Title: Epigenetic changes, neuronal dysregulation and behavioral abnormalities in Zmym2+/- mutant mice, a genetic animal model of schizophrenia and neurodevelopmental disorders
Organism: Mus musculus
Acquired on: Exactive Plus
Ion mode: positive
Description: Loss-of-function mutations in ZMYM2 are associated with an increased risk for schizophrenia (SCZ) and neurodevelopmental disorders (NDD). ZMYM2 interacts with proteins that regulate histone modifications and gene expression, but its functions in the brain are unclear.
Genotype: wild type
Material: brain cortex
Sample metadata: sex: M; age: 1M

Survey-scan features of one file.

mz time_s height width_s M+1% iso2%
880.714 611 8.6e4 6 - -
878.706 612 4.4e5 6 - -
657.580 612 1.2e5 5 - -
856.725 612 2.7e5 6 - -
817.717 613 2.5e5 4 - -
522.526 613 9.4e4 5 39 -
879.710 613 2.5e5 6 - -
614.573 614 1.8e5 14 - -
605.512 614 1.6e5 11 - -
818.720 614 1.4e5 3 27 -
553.461 614 9.4e4 30 - -
782.606 614 1.0e5 3 54 -
684.615 614 8.9e4 6 46 -
802.669 614 7.3e4 4 - -
708.651 615 9.3e4 4 44 -
699.591 615 3.6e5 4 46 11
694.636 615 2.2e5 4 44 -
896.706 615 2.1e5 4 - -
689.571 616 7.3e4 7 - -
894.696 616 7.9e5 3 60 -
804.685 616 2.4e5 5 52 15
381.298 617 2.6e5 260 - -
828.686 618 9.2e4 5 45 -
823.665 619 2.1e5 3 62 19
920.712 619 1.5e5 4 57 24
808.621 619 9.6e4 6 54 -
818.710 619 9.9e4 4 54 -
830.699 619 1.8e5 5 63 19
840.730 620 1.3e5 3 50 -
862.712 620 1.9e5 5 64 -
744.594 621 1.2e5 3 54 -
758.609 621 8.8e4 4 53 -
749.550 621 8.0e4 3 68 -
884.711 621 7.8e4 4 62 -
849.677 622 8.1e4 3 77 -
897.715 622 7.3e4 4 - -
503.481 623 1.3e5 4 36 -
812.654 623 2.3e5 4 55 -
619.528 624 9.5e4 12 51 -
450.157 625 1.1e5 259 - -
856.716 625 7.7e4 5 67 -
633.580 625 1.6e5 4 44 -
611.598 625 7.4e4 4 - -
1022.759 625 7.0e4 4 63 -
865.675 626 1.2e5 3 62 -
675.590 627 1.2e5 4 47 -
367.321 628 1.6e5 5 - -
657.580 628 4.4e5 4 47 -
666.640 628 1.4e5 3 46 -
670.635 628 7.2e4 5 51 -
659.595 629 2.3e5 5 47 -
369.337 629 1.2e5 5 - -
830.662 629 1.6e5 3 61 -
652.624 629 1.6e5 4 47 -
455.832 630 1.5e5 4 81 -
668.656 630 1.0e5 4 57 -
894.692 630 5.0e5 4 52 18
654.639 630 7.2e4 3 53 -
835.600 630 5.5e5 4 - -
822.637 630 2.0e5 4 - -
637.613 630 1.4e5 4 40 -
797.642 630 8.2e4 3 - -
826.671 630 1.1e5 5 55 -
833.584 631 2.7e5 4 70 -
855.698 631 1.0e5 2 58 -
836.603 631 3.4e5 3 34 15
812.656 631 2.1e5 5 64 -
974.757 631 1.2e5 4 53 -
507.514 631 9.4e4 5 - -
898.726 632 4.4e5 4 57 19
524.540 632 1.4e5 4 - -
874.654 633 4.5e5 5 55 17
683.595 633 9.8e4 4 59 -
529.496 633 9.2e4 6 - -
612.593 633 8.3e4 4 49 -
685.610 634 7.3e4 5 54 -
701.606 635 5.5e5 5 47 12
696.651 635 3.5e5 4 52 13
710.666 635 1.7e5 4 55 -
824.657 635 7.6e4 4 61 -
687.676 636 1.0e5 4 53 -
392.314 636 7.3e4 263 - -
788.654 637 1.2e5 3 48 -
550.556 637 4.0e5 4 37 10
555.512 637 2.2e5 4 42 -
564.572 637 1.4e5 4 - -
533.530 637 1.2e5 4 28 -
712.645 637 9.4e4 4 39 -
922.727 638 9.5e4 3 59 -
449.154 638 4.3e5 259 - -
727.622 638 2.9e5 3 51 14
628.588 638 1.2e5 9 48 -
642.604 638 9.5e4 24 52 -
1024.774 638 7.5e4 4 - -
736.682 638 7.0e4 4 64 -
722.666 639 1.9e5 4 53 -
832.716 639 9.9e4 4 - -
832.241 640 6.5e5 4 79 64
886.727 641 2.1e5 4 58 21
1074.790 642 2.3e5 4 74 35
538.557 644 8.4e4 8 - -
751.623 644 8.0e4 4 56 -
543.512 644 7.3e4 6 - -
1050.790 647 3.6e5 4 74 26
715.621 647 1.1e5 4 43 -
710.666 647 7.3e4 3 - -
526.557 648 7.7e4 4 - -
531.512 648 1.3e5 4 35 -
661.611 649 7.4e4 5 53 -
564.572 649 9.0e4 7 - -
685.610 651 7.8e4 4 56 -
687.626 652 1.1e5 4 43 -
703.622 652 7.8e4 4 51 -
900.742 653 3.5e5 4 51 18
1002.789 653 4.1e5 4 69 22
408.309 654 1.6e5 254 - -
1076.805 656 1.2e5 6 71 28
1026.789 656 1.1e5 3 69 -
557.527 657 1.2e5 6 40 -
552.572 658 1.5e5 8 38 -
724.682 658 4.6e5 3 55 -
729.637 658 7.6e5 3 56 15
738.697 658 2.2e5 3 52 -
726.689 659 7.1e4 4 - -
1028.805 660 3.3e5 4 - -
1052.805 660 2.0e5 6 73 34
1029.808 661 2.2e5 4 39 -
583.543 661 1.1e5 5 45 -
592.603 661 8.5e4 5 45 -
578.587 661 2.4e5 5 44 -
656.619 661 9.0e4 9 52 -
228.933 662 1.5e5 231 - -
979.793 662 7.9e4 4 - -
853.682 663 2.0e5 3 78 26
894.734 663 7.3e4 4 67 -
833.584 663 3.2e5 4 71 27
978.789 663 1.3e5 3 - -
771.648 667 7.1e4 5 56 -
766.692 667 7.9e4 5 - -
1004.805 667 2.2e5 7 77 26
1078.820 668 1.5e5 7 - -
903.662 668 2.1e5 3 65 -
901.647 668 1.4e5 4 61 -
566.588 668 8.4e4 6 - -
906.260 671 5.3e5 3 83 75
353.266 672 2.2e5 257 - -
331.340 672 1.4e5 49 - -
1079.824 672 1.4e5 7 - -
296.921 673 1.3e5 145 - -
1030.821 673 3.8e5 5 72 28
592.603 674 7.0e4 9 51 -
797.664 674 9.7e4 4 - -
330.337 674 5.8e5 62 - -
792.708 675 1.2e5 3 43 -
302.305 676 1.7e5 53 - -
1054.820 676 2.1e5 3 - -
785.663 676 1.1e5 3 55 -
780.708 676 1.0e5 6 47 -
1055.824 677 1.4e5 4 - -
773.663 679 1.6e5 5 63 -
768.707 679 1.5e5 5 61 -
782.723 679 8.8e4 5 65 -
359.372 679 7.7e4 54 - -
1057.839 680 9.4e4 4 39 -
286.310 680 9.1e4 45 - -
324.893 680 1.1e5 209 - -
1056.836 681 1.4e5 3 - -
441.298 681 3.4e5 104 - -
358.368 681 2.7e5 68 - -
580.603 681 1.1e5 7 - -
585.558 681 7.4e4 5 - -
873.694 682 1.0e5 3 62 -
868.739 682 7.5e4 3 59 -
274.274 682 7.0e4 52 - -
1006.820 683 2.8e5 4 63 25
811.679 683 1.1e5 5 51 -
806.723 684 1.0e5 5 55 -
606.619 685 1.6e5 5 49 -
502.374 685 1.2e5 64 - -
989.700 685 1.0e5 4 66 -
973.726 685 6.2e5 3 - -
983.790 685 2.2e5 3 34 -
975.733 685 1.7e5 3 31 -
442.301 685 9.6e4 58 - -
611.574 685 8.5e4 5 - -
968.770 686 7.6e5 3 73 24
974.729 686 5.0e5 3 - -
982.786 686 3.2e5 3 - -
799.678 686 2.3e5 5 60 -
794.723 686 2.0e5 5 64 -
908.771 687 7.3e4 4 - -
899.710 688 1.7e5 4 61 -
787.679 688 1.7e5 5 62 -
782.723 688 1.7e5 5 57 -
894.755 688 1.4e5 4 69 -
1032.836 689 2.4e5 5 74 -
450.358 689 3.4e5 136 - -
370.295 689 9.8e4 53 - -
414.321 690 1.3e5 76 - -
302.269 690 7.1e4 206 - -
